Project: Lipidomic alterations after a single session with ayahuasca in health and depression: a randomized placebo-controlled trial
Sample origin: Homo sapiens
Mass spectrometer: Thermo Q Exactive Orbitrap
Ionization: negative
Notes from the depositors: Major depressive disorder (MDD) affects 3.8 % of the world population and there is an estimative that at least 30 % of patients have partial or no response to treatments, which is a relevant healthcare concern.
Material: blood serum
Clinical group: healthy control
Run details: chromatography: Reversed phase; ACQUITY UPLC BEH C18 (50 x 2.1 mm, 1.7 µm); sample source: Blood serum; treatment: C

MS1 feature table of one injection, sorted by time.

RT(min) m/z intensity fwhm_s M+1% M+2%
13.37 459.260 2.5e5 6 - -
13.37 141.062 2.2e5 18 - -
13.37 157.036 1.8e5 4 - -
13.38 580.969 3.3e5 14 - -
13.38 750.909 3.0e5 9 - -
13.38 205.962 2.9e5 13 - -
13.38 196.952 2.5e5 29 - -
13.38 270.975 2.4e5 5 - -
13.39 498.967 3.3e5 5 - -
13.39 560.988 2.5e5 10 - -
13.39 522.968 2.4e5 17 - -
13.39 434.981 1.8e5 4 - -
13.40 462.969 3.2e5 13 - -
13.40 351.016 3.0e5 11 - -
13.40 189.007 2.5e5 15 - -
13.40 658.952 2.1e5 5 - -
13.40 433.019 2.0e5 6 - -
13.40 328.885 1.9e5 5 - -
13.42 541.973 3.9e5 15 - -
13.42 434.948 3.9e5 15 - -
13.42 206.980 3.6e5 8 - -
13.42 336.967 3.4e5 15 - -
13.42 509.005 3.1e5 14 - -
13.42 219.999 3.0e5 30 - -
13.42 385.002 2.9e5 26 - -
13.42 125.097 2.5e5 5 - -
13.42 569.951 2.4e5 9 - -
13.42 500.939 2.2e5 8 - -
13.42 640.979 2.1e5 8 - -
13.42 173.957 2.1e5 11 - -
13.42 220.981 2.1e5 18 - -
13.42 256.946 2.0e5 14 - -
13.42 529.038 2.0e5 14 - -
13.42 464.970 1.8e5 7 - -
13.42 168.030 1.7e5 9 - -
13.43 688.988 3.6e5 14 - -
13.43 764.975 3.3e5 7 - -
13.43 519.031 3.1e5 25 - -
13.43 738.959 2.9e5 15 - -
13.43 380.005 2.8e5 11 - -
13.43 188.972 2.8e5 8 - -
13.43 352.918 1.9e5 7 - -
13.43 510.968 1.7e5 6 - -
13.43 285.207 1.3e5 6 - -
13.44 754.937 3.9e5 10 - -
13.44 610.995 3.6e5 11 - -
13.44 189.980 2.9e5 21 - -
13.44 682.013 2.8e5 10 - -
13.44 449.098 2.5e5 9 - -
13.45 830.921 3.8e5 12 - -
13.45 518.966 3.7e5 11 - -
13.45 814.945 3.7e5 9 - -
13.45 748.919 3.2e5 10 - -
13.45 345.034 3.1e5 12 - -
13.45 832.913 2.9e5 10 - -
13.45 412.950 2.2e5 11 - -
13.45 341.197 2.0e5 5 - -
13.45 488.936 1.9e5 7 - -
13.46 216.985 3.4e5 15 - -
13.46 510.918 3.0e5 14 - -
13.46 584.991 3.0e5 9 - -
13.46 525.986 2.6e5 9 - -
13.46 583.029 2.5e5 7 - -
13.46 535.956 2.3e5 11 - -
13.46 382.982 2.2e5 7 - -
13.46 409.163 2.0e5 15 - -
13.46 393.169 1.9e5 11 - -
13.46 421.051 1.9e5 13 - -
13.46 122.061 1.3e5 4 - -
13.48 732.945 3.6e5 9 - -
13.48 188.010 2.7e5 8 - -
13.48 425.040 2.7e5 12 - -
13.48 389.182 2.6e5 17 - -
13.48 636.975 2.5e5 17 - -
13.48 502.028 2.5e5 14 - -
13.48 700.980 2.0e5 13 - -
13.48 423.179 1.8e5 12 - -
13.48 503.025 1.7e5 15 - -
13.49 542.991 3.1e5 12 - -
13.49 363.008 2.9e5 10 - -
13.49 575.954 2.7e5 15 - -
13.49 502.989 2.6e5 10 - -
13.49 912.922 2.5e5 5 - -
13.49 239.129 2.2e5 18 - -
13.49 399.202 1.7e5 9 - -
13.49 848.879 1.6e5 5 - -
13.50 416.974 3.7e5 13 - -
13.50 691.974 3.6e5 7 - -
13.50 508.937 2.8e5 7 - -
13.50 617.959 2.7e5 12 - -
13.50 361.980 2.4e5 18 - -
13.50 606.026 2.2e5 9 - -
13.50 171.020 1.5e5 7 - -
13.51 174.992 3.6e5 29 - -
13.51 157.036 2.8e5 15 - -
13.51 860.993 1.9e5 4 - -
13.51 630.958 1.5e5 7 - -
13.51 315.181 1.5e5 17 - -
13.53 376.987 3.7e5 18 - -
13.53 494.225 3.2e5 12 - -
13.53 601.006 2.7e5 12 - -
13.53 450.199 2.6e5 6 - -
13.53 451.211 2.4e5 9 - -
13.53 489.270 1.9e5 16 - -
13.53 301.166 1.8e5 8 - -
13.54 536.974 3.4e5 18 - -
13.54 217.020 3.3e5 18 - -
13.54 276.931 2.6e5 14 - -
13.55 216.986 2.9e5 15 - -
13.55 359.208 2.1e5 14 - -
13.55 445.245 1.6e5 13 - -
13.55 403.270 1.6e5 4 - -
13.55 333.192 1.4e5 5 - -
13.55 201.102 1.3e5 4 - -
13.55 159.976 1.2e5 4 - -
13.55 136.017 1.0e5 6 - -
13.56 216.915 3.2e5 3 - -
13.56 541.003 2.7e5 17 - -
13.56 433.244 2.4e5 11 - -
13.56 343.176 2.2e5 8 - -
13.56 661.548 1.8e5 8 - -
13.57 234.976 2.6e5 26 - -
13.57 552.266 2.1e5 10 - -
13.57 487.291 1.4e5 5 - -
13.57 327.145 1.4e5 4 - -
13.57 188.972 1.2e5 10 - -
13.57 345.228 1.1e5 6 - -
13.59 333.156 2.3e5 11 - -
13.59 536.272 1.4e5 7 - -
13.59 125.900 1.4e5 8 - -
13.59 137.025 1.3e5 7 - -
13.60 752.571 3.4e5 4 51 -
13.60 667.600 2.6e5 9 - -
13.60 317.197 2.0e5 13 - -
13.60 275.150 1.8e5 9 - -
13.60 429.213 1.8e5 15 - -
13.60 127.897 1.6e5 15 - -
13.60 373.223 1.5e5 10 - -
13.60 371.171 1.4e5 13 - -
13.60 547.313 1.3e5 7 - -
13.60 387.166 1.3e5 11 - -
13.61 415.234 2.3e5 17 - -
13.61 218.043 1.3e5 15 - -
13.61 382.983 1.1e5 6 - -
13.61 493.340 9.5e4 6 - -
13.61 257.176 8.9e4 5 - -
13.62 670.574 3.3e5 8 - -
13.62 142.012 1.8e5 14 - -
13.62 449.098 1.7e5 10 - -
13.62 447.224 1.7e5 6 - -
13.62 855.980 1.3e5 8 - -
13.62 213.114 8.7e4 16 - -
13.63 340.203 2.0e5 4 - -
13.63 461.240 1.9e5 8 - -
13.63 429.249 1.9e5 18 - -
13.63 140.973 1.8e5 10 - -
13.63 118.969 1.6e5 7 - -
13.63 289.129 1.4e5 7 - -
13.63 594.313 1.4e5 7 - -
13.63 200.950 1.0e5 8 - -
13.65 375.202 2.2e5 12 - -
13.65 475.255 1.8e5 10 - -
13.65 389.218 1.7e5 5 - -
13.65 167.071 1.2e5 6 - -
13.66 141.024 1.5e5 14 - -
13.66 682.012 1.4e5 4 - -
13.66 413.218 1.3e5 12 - -
13.66 188.010 1.1e5 7 - -
13.66 543.284 9.3e4 10 - -
13.67 503.287 2.2e5 6 - -
13.67 188.005 1.1e5 5 - -
13.68 217.086 3.9e5 13 - -
13.68 136.863 3.5e5 12 - -
13.68 313.130 8.9e4 12 - -
13.70 141.011 3.3e5 13 - -
13.70 141.062 1.7e5 14 - -
13.71 247.014 2.1e5 7 - -
13.71 231.036 1.2e5 4 - -
13.72 216.919 3.2e5 7 - -
13.73 174.002 2.7e5 5 - -
13.73 117.056 1.9e5 15 - -
13.73 359.084 9.4e4 7 - -
13.73 325.311 7.0e4 5 - -
13.75 125.900 2.0e5 5 - -
13.75 140.972 1.5e5 6 - -
13.75 123.009 8.5e4 7 - -
13.76 352.917 3.4e5 5 - -
13.76 141.012 3.4e5 10 - -
13.76 434.920 2.8e5 5 - -
13.76 171.028 1.5e5 8 - -
13.76 598.926 1.2e5 4 - -
13.77 358.935 3.7e5 4 - -
13.77 117.019 2.9e5 7 - -
13.77 197.963 2.4e5 7 - -
13.77 178.951 1.5e5 5 - -
13.77 260.953 9.4e4 3 - -
13.77 230.028 8.3e4 6 - -
13.77 336.940 7.5e4 4 - -
13.77 139.076 7.0e4 10 - -
13.78 178.963 3.0e5 7 - -
13.78 282.948 1.7e5 7 - -
13.78 440.937 1.3e5 4 - -
13.78 147.963 1.3e5 13 - -
13.78 260.873 8.5e4 6 - -
13.78 213.016 7.9e4 6 - -
13.80 216.909 1.2e5 4 - -
13.80 311.259 7.1e4 5 - -
13.81 116.929 7.9e4 12 - -
13.81 229.181 7.0e4 5 - -
13.81 257.212 6.1e4 9 - -
13.82 221.800 1.8e5 5 - -
13.82 241.039 9.6e4 6 - -
13.82 248.080 8.3e4 10 - -
13.83 140.973 8.1e4 4 - -
13.83 103.040 7.0e4 13 - -
13.83 214.833 6.7e4 10 - -
13.83 452.072 6.4e4 4 - -
13.83 357.155 6.0e4 6 - -
13.85 279.000 7.5e4 4 - -
13.87 227.030 6.9e4 4 - -
13.87 386.970 5.8e4 4 - -
13.91 311.296 7.8e4 14 - -
13.94 341.270 6.6e4 5 - -
